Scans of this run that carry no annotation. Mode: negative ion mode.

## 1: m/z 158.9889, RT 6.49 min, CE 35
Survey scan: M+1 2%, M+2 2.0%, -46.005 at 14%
59.014 100
61.018 4

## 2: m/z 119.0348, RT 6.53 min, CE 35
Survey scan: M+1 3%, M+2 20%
59.014 100

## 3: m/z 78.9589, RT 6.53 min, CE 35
53.271 3
62.964 6
63.669 3
63.791 3
64.401 3
65.777 3
78.959 100

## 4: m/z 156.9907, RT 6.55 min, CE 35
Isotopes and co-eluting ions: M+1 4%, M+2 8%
59.014 100

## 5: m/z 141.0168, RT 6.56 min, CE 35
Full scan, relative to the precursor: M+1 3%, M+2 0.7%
59.014 100

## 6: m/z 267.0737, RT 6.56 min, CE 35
50.952 50
78.959 100
92.927 52
96.969 89
234.030 51

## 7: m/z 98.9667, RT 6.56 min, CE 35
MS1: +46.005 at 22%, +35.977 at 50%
51.021 17
60.993 100
65.919 15
80.963 81

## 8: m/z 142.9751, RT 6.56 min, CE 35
59.014 100
78.959 6
80.916 4
96.969 5

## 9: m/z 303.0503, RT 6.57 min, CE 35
55.424 73
58.348 73
60.371 68
60.698 69
61.326 65
61.564 69
71.980 74
76.045 81
107.410 71
150.641 81
162.309 78
176.524 76
247.629 100
249.301 86

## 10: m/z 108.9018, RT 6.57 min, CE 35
65.763 83
86.311 98
99.437 86
101.293 100
105.614 83

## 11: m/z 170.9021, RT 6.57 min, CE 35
50.023 2
51.944 3
54.041 2
66.087 3
78.959 100
96.969 34
148.055 3

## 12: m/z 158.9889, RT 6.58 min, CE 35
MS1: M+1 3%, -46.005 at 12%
59.014 100
61.018 4

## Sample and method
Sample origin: Vibrio cholerae
MS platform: Thermo Fusion Orbitrap
Method: hilic neg
Strain: N16961 background
Material: bacterial cells
Sample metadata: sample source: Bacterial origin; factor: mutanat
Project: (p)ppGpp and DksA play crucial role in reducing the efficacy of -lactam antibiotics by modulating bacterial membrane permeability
